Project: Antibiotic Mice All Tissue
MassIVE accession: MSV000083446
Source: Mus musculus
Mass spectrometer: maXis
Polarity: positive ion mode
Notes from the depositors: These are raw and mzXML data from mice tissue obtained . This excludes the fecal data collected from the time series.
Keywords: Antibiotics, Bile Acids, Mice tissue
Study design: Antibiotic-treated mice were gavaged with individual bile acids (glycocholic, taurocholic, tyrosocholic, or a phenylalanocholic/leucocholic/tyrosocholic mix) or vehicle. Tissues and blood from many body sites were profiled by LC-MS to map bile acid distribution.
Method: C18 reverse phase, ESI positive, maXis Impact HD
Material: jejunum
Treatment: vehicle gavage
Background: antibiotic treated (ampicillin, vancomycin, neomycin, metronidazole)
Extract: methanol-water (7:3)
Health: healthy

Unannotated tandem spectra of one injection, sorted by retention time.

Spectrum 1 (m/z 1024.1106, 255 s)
strong (>30%): 462.274 480.285 498.295 516.306 517.309 1015.606
medium (5-30%): 463.276 481.287 482.283 493.289 496.278 499.293 500.304 509.273 518.310 1016.605 1017.612 1018.601
weak (<5%): 470.305 483.282 768.467 1011.581

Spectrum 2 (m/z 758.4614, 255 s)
strong (>30%): 462.273 463.278 464.283 480.283 498.294
medium (5-30%): 337.257 338.259 465.297 466.310 480.241 481.289 482.283 483.285 484.277 484.316 485.344 487.348 488.327 489.332 499.297 500.297 516.325

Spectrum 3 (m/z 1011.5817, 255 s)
strong (>30%): 462.271 480.284 498.293
medium (5-30%): 463.276 464.280 470.302 481.287 493.288 494.290 498.241 499.297 516.307 517.311
weak (<5%): 337.260 338.261 462.176 471.298 472.336 473.325 480.224 496.278 497.283

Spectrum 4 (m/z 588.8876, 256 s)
strong (>30%): 146.167 462.275
medium (5-30%): 147.168 337.257 463.278 464.271 480.283 481.283 498.294
weak (<5%): 126.023 129.142 208.064 227.144 319.245 338.261 482.292

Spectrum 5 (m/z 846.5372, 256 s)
strong (>30%): 146.168 462.277 480.285 498.293 661.467 662.475
medium (5-30%): 147.170 333.194 462.220 463.276 464.277 481.291 499.299 500.298 516.303 517.316 663.466
weak (<5%): 337.263 465.272 482.294 518.315 662.401

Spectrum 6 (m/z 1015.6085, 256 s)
strong (>30%): 462.272 480.281 498.298 516.308
medium (5-30%): 146.165 337.258 463.272 464.278 465.284 481.294 482.285 483.302 487.348 488.313 493.295 499.303 500.319 517.299 520.288 995.642
weak (<5%): 338.263 486.370

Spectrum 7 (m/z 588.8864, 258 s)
strong (>30%): 146.168 337.256 462.272 463.272
medium (5-30%): 112.117 147.080 147.167 185.167 230.164 243.137 249.177 264.139 286.123 327.165 338.257 371.241 409.249 420.222 464.258 480.290 481.279 498.297

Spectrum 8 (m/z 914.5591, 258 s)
strong (>30%): 284.200 462.273
medium (5-30%): 116.074 229.096 229.154 274.193 285.202 299.197 337.256 394.196 399.269 401.233 401.274 402.294 463.280 480.285 498.298 518.304 603.785 654.856 655.375 800.460

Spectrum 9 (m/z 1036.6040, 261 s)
strong (>30%): 480.283 498.294 499.296 516.305 517.307 1031.600 1032.602 1033.601 1034.604
medium (5-30%): 462.270 463.275 464.274 481.286 482.284 500.296 518.304
weak (<5%): 483.284 501.293 519.307 1014.595 1015.593 1036.602

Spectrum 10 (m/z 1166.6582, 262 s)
strong (>30%): 651.368 652.366
medium (5-30%): 316.092 462.270 480.244 480.289 493.264 498.294 499.302 516.316 517.319 633.379 648.379 653.378 656.410 1031.595 1032.605 1033.599
weak (<5%): 578.231 603.291

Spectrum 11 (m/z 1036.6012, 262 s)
strong (>30%): 462.271 463.274 480.282 481.285 498.292 499.296 516.303
medium (5-30%): 337.254 464.273 465.273 482.283 483.285 500.295 501.298 517.307 518.306 1031.603 1032.605 1033.600 1034.610
weak (<5%): 338.257 519.307

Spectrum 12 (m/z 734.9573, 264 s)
strong (>30%): 462.271 463.278 480.279
medium (5-30%): 215.140 227.166 243.177 272.160 279.163 280.211 337.256 338.262 342.185 435.264 445.298 464.275 476.220 480.214 481.284 492.211 498.289 500.288 516.296

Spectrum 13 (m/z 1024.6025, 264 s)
strong (>30%): 462.275 480.284 498.293 499.293 516.302
medium (5-30%): 462.230 482.283 496.290 498.237 500.294 506.315 507.292 508.264 512.343 517.249 517.315 518.315 765.822 1013.584 1015.613 1016.593 1019.623

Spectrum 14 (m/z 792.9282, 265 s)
strong (>30%): 462.269 480.277 498.292
medium (5-30%): 136.081 212.109 227.147 229.153 233.152 317.198 337.257 462.192 462.217 463.275 464.281 480.229 481.279 483.283 499.292 500.288 516.299 556.372 790.414

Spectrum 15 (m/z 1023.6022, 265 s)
strong (>30%): 462.271 480.279 498.292 516.301
medium (5-30%): 463.279 481.286 482.284 489.325 493.304 499.292 504.286 505.224 505.278 517.298 518.306 538.279 1011.556 1013.563 1014.583 1015.586 1015.644 1016.593

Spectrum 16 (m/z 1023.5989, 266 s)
strong (>30%): 462.270 480.280 498.292 516.302
medium (5-30%): 208.062 229.157 463.273 481.284 498.219 499.289 500.303 505.318 507.261 512.344 517.310 518.290 1013.586 1014.591 1015.571 1016.588 1017.573 1018.612

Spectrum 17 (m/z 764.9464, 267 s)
strong (>30%): 462.271 463.275 480.282 481.284 498.291 516.302
medium (5-30%): 337.256 464.281 482.283 499.293 500.303 501.309 517.309 518.309
weak (<5%): 219.105 263.141 295.255 342.254 353.155 355.227 483.284 538.279

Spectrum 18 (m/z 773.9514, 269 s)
strong (>30%): 462.268 480.279 498.290 516.302
medium (5-30%): 337.252 463.272 464.270 481.283 482.283 499.293 500.292 517.305
weak (<5%): 338.256 518.302

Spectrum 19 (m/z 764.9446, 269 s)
strong (>30%): 462.269 480.281 498.295
medium (5-30%): 187.110 337.254 338.263 463.278 464.278 481.292 482.281 499.296 500.301 516.298 517.300
weak (<5%): 166.132 207.071 229.162 263.141 319.246 320.244 501.330 762.365

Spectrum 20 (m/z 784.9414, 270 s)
strong (>30%): 462.268 480.281 498.293 516.302 538.285 539.287
medium (5-30%): 203.102 337.260 413.264 463.267 464.275 481.281 482.281 499.298 500.291 517.285 517.317 520.268 540.284 541.288
weak (<5%): 518.316 548.318

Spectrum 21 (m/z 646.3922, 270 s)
strong (>30%): 215.140 462.266
medium (5-30%): 175.110 207.069 216.139 227.177 286.182 337.255 340.258 373.195 463.270 464.267 465.272 480.279 498.298
weak (<5%): 219.080 263.132 287.180 319.243 340.153 481.294 500.291

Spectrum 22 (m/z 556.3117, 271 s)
strong (>30%): 554.246
medium (5-30%): 118.086 120.080 126.026 136.079 143.104 185.166 199.108 199.177 213.090 213.157 215.133 227.111 229.155 243.171 267.152 277.122 337.239 429.227 444.207 462.265 554.175

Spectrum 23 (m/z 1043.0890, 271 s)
strong (>30%): 462.271 480.277 498.291 516.297 533.325 1031.601 1032.599 1033.608
medium (5-30%): 463.259 481.282 498.229 499.291 500.299 517.302 518.285 534.329 538.237 538.278 1013.588 1014.585 1031.493 1034.611

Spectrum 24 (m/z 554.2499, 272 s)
strong (>30%): 554.251
medium (5-30%): 120.078 169.133 184.078 185.163 188.128 197.128 200.147 211.140 215.139 219.148 229.158 313.163 457.208 462.267 536.245
weak (<5%): 174.133 187.145 199.182 218.130 337.255 537.260

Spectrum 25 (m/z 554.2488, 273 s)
strong (>30%): 554.249
medium (5-30%): 86.100 120.082 129.103 147.114 155.084 184.075 185.163 199.177 209.104 211.145 213.161 214.170 227.116 227.174 462.270 500.223 536.238 537.236
weak (<5%): 217.157 245.129 277.112

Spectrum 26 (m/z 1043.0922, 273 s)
strong (>30%): 462.269 480.277 498.292 516.296 1031.592 1032.603
medium (5-30%): 229.148 464.269 481.283 499.289 500.275 517.307 523.298 533.324 534.328 538.284 539.277 539.341 783.923 1031.466 1033.589 1034.634

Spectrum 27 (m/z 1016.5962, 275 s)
strong (>30%): 462.270 480.284 498.289 516.305 517.306
medium (5-30%): 130.048 207.071 217.124 337.253 463.279 465.290 480.211 481.276 483.297 499.302 500.282 519.296 533.323 538.288 1013.568 1013.614 1014.590

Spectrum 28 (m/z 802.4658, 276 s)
strong (>30%): 462.268 463.269 480.282 489.276
medium (5-30%): 136.079 159.091 199.146 200.145 201.128 215.145 227.147 227.168 261.095 261.127 319.245 326.178 337.253 358.181 392.222 481.277 490.272 538.279

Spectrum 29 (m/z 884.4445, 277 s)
strong (>30%): 462.270 480.278 498.289 529.283 530.287 699.335 812.421 813.416
medium (5-30%): 229.151 246.148 301.146 412.202 413.245 463.271 464.266 481.289 499.293 516.303 538.295 655.404 714.357 715.372

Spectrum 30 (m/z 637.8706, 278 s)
strong (>30%): 199.181 227.176 326.250
medium (5-30%): 86.099 120.079 159.094 171.148 177.061 199.144 213.166 215.141 221.134 228.135 229.147 243.131 249.115 279.134 312.232 327.247 337.249 425.323 462.257

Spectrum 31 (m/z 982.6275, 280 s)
strong (>30%): 462.269 480.281 481.283 498.294
medium (5-30%): 199.109 231.100 301.188 337.253 339.200 430.302 448.320 463.268 464.270 480.212 482.272 499.286 500.286 516.309 517.315 520.267 538.268 966.593

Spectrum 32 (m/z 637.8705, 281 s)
strong (>30%): 199.181 227.176 326.244
medium (5-30%): 136.077 171.151 185.161 199.144 228.178 229.157 263.144 327.247 362.212 425.312
weak (<5%): 86.096 175.120 200.182 213.161 312.228 397.320 404.229 475.296 489.310

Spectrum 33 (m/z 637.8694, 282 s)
strong (>30%): 199.180 227.175 326.245
medium (5-30%): 136.075 171.150 199.141 200.184 228.179 312.229 327.244 362.209 376.226 397.317 425.313 444.281
weak (<5%): 86.099 159.092 213.158 263.146 489.312 588.385 589.379

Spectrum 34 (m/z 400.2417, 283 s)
strong (>30%): 120.081 143.119 157.097 173.125 185.092 255.147
medium (5-30%): 110.070 112.085 129.106 158.094 159.089 167.082 171.113 175.117 195.120 214.125 219.152 245.126 251.150 272.174 313.195 392.235

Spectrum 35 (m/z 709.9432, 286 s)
strong (>30%): 214.117 244.165 299.208 327.202
medium (5-30%): 171.113 184.076 186.121 212.108 215.124 245.128 263.136 327.163 328.191 357.248 433.160 470.329 479.258 480.274 502.294 521.313 675.307 709.953

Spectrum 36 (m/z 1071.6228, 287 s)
strong (>30%): 520.309 521.314
medium (5-30%): 462.269 480.269 498.294 502.300 522.321 538.322 556.332 557.332 578.312
weak (<5%): 476.292 499.302 502.250 503.300 504.321 516.301 523.305 523.340 539.322 558.339 573.326

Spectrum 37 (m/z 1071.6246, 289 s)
strong (>30%): 520.310 522.325
medium (5-30%): 208.063 462.268 463.269 480.293 498.285 499.287 502.295 504.307 514.283 516.293 521.309 523.289 523.328 538.315 556.333 557.342 558.345
weak (<5%): 481.285 539.337 552.289

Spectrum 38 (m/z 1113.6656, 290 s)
strong (>30%): 520.313 522.326
medium (5-30%): 207.064 208.060 502.294 503.291 504.316 521.317 523.330 524.328 538.322 540.330 556.328 557.327 558.346 559.356
weak (<5%): 190.051 499.306 505.311 516.310 554.313 559.325

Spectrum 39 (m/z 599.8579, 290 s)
strong (>30%): 227.174 263.139
medium (5-30%): 120.081 171.111 217.125 229.150 264.138 340.267 376.222 597.311 598.291 599.850
weak (<5%): 86.096 116.073 146.063 183.147 199.181 228.175 233.165 341.124 371.212 374.239

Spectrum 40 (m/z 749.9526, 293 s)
strong (>30%): 464.283 482.294
medium (5-30%): 465.285 466.286 483.297 500.303
weak (<5%): 462.266 484.296 501.304

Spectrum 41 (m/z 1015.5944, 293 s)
strong (>30%): 462.265 464.281 465.283 482.291 498.287
medium (5-30%): 463.268 466.278 480.277 481.279 483.293 500.307 516.298 517.309 522.288 999.612
weak (<5%): 484.296 499.287 501.307 504.271 520.268 523.282 1015.606

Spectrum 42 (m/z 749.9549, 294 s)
strong (>30%): 464.282 465.285 482.292
medium (5-30%): 466.283 483.296 500.304
weak (<5%): 462.267 484.295 501.305

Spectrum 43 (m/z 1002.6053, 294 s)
strong (>30%): 464.283 465.286 482.294
medium (5-30%): 466.284 483.296 500.304
weak (<5%): 484.297 501.307 999.599

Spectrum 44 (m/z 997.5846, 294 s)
strong (>30%): 464.283 482.293
medium (5-30%): 465.286 466.282 483.297 500.305
weak (<5%): 462.266 484.296 501.307

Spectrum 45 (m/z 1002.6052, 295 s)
strong (>30%): 464.282 465.286
medium (5-30%): 466.284 482.293 483.296 500.303
weak (<5%): 484.293 501.308 999.603

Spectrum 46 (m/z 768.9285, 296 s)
strong (>30%): 464.283 465.287
medium (5-30%): 466.289 480.272 482.293 500.301 522.285 523.287 538.279
weak (<5%): 263.135 267.204 416.212 462.243 462.296 464.194 464.220 468.303 483.289 487.257 498.287 504.277 523.252

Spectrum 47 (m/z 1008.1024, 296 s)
strong (>30%): 464.281 465.286 482.293 500.310 522.288 999.603 1000.620
medium (5-30%): 462.270 464.211 466.285 467.287 480.285 483.297 484.297 498.206 498.286 501.314 502.305 516.303 517.299 523.270 1001.615

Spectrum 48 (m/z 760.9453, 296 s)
strong (>30%): 464.284 465.283 482.290 522.289
medium (5-30%): 462.271 463.269 466.284 480.273 483.300 486.268 498.295 499.297 500.304 504.270 523.291
weak (<5%): 161.132 467.279 481.276 484.293 522.218 524.292 566.321

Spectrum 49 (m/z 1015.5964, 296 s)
strong (>30%): 464.283 465.286 482.294
medium (5-30%): 462.266 463.272 466.284 480.278 481.281 483.297 498.290 499.290 500.302 516.299 522.288
weak (<5%): 467.298 484.299 501.303 504.276 517.313 523.283 999.600 1015.604

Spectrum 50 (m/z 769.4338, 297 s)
strong (>30%): 464.281
medium (5-30%): 465.286 466.285 482.294 483.296 498.281 500.307 522.287 523.287
weak (<5%): 199.145 208.061 229.116 263.142 340.255 462.266 463.265 480.288 484.292 501.303 504.259 506.319 538.270

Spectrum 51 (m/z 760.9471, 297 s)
strong (>30%): 464.284 465.285 482.292 522.285
medium (5-30%): 264.161 462.267 466.279 480.275 481.277 483.292 500.300 504.273 523.292 524.293 566.327
weak (<5%): 201.165 463.259 464.215 486.246 498.289 501.314 516.299

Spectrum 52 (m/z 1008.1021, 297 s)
strong (>30%): 464.279 465.286 482.294 483.291 500.301 522.283 999.601
medium (5-30%): 412.277 466.281 467.294 477.276 480.275 484.294 485.298 498.292 501.304 502.300 516.296 517.332 523.276 1000.600 1001.625

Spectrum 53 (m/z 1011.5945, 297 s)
strong (>30%): 464.284 482.294 498.287 500.304
medium (5-30%): 462.268 465.289 466.310 480.283 481.299 483.290 484.303 501.313 502.313 516.300 517.304 517.339 522.291 523.286 999.604 1000.593 1001.598
weak (<5%): 207.070

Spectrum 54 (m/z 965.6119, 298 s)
strong (>30%): 412.284 430.293 448.306 464.282 466.315
medium (5-30%): 337.254 413.284 431.297 449.310 465.288 467.319 482.290 483.302
weak (<5%): 299.138 338.264 357.244 408.307 430.228 462.268 468.322 523.280 965.611

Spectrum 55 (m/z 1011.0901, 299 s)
strong (>30%): 464.281 482.293 498.289 500.303 516.295
medium (5-30%): 462.276 465.285 466.292 480.285 482.237 483.294 485.300 499.296 501.306 510.289 517.306 522.288 523.292 524.293 999.602 1000.608 1001.606

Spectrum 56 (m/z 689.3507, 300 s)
strong (>30%): 177.056 192.066
medium (5-30%): 126.020 129.105 146.058 178.057 187.107 208.043 229.159 233.090 290.143 292.118 318.185 330.175 337.236 462.268 464.279 465.294 480.274 481.276 482.291 689.351

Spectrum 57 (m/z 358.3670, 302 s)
strong (>30%): 202.215 358.364
medium (5-30%): 110.074 119.086 133.101 136.081 137.097 143.121 149.092 169.102 171.115 173.136 175.115 184.204 185.132 199.148 200.203 213.125 213.160 254.204 281.224 341.246

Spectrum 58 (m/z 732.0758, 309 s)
strong (>30%): 244.128
medium (5-30%): 159.092 181.100 197.129 199.175 215.110 215.147 229.151 245.137 293.213 315.168 341.203 349.120 360.172 455.269 456.276 458.182 479.234 507.254 508.264 729.390 730.430

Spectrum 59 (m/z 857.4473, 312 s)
strong (>30%): 204.098 333.139 516.286 517.285
medium (5-30%): 133.061 205.100 254.149 263.139 272.162 314.169 357.250 385.241 386.247 417.222 441.290 446.224 471.264 488.295 498.280 518.276 599.863 613.330

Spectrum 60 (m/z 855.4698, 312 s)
strong (>30%): 204.098 263.138 516.285
medium (5-30%): 133.059 205.104 243.128 272.155 333.134 334.135 357.245 385.247 446.229 471.255 472.257 480.281 488.280 498.273 517.283 599.855 613.352 688.349 816.419

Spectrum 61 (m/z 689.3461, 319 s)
strong (>30%): 337.250 462.265 463.269
medium (5-30%): 86.097 146.060 173.128 174.054 192.064 208.065 213.160 227.141 228.139 319.240 338.253 352.158 355.255 464.268 653.313
weak (<5%): 199.144 210.130 226.154 242.156

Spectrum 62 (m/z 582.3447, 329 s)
strong (>30%): 162.023
medium (5-30%): 120.016 130.033 130.051 136.078 138.024 145.069 147.118 163.025 164.020 173.134 180.032 181.031 187.150 253.200 349.291 350.296 367.302 368.300 399.278
weak (<5%): 88.039 227.172

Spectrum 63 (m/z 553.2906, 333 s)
strong (>30%): 550.628 551.634 553.292
medium (5-30%): 117.070 119.019 129.101 130.089 135.117 143.117 144.100 145.101 159.115 173.127 187.142 197.125 201.163 217.126 229.159 298.346 331.189 395.307 536.235
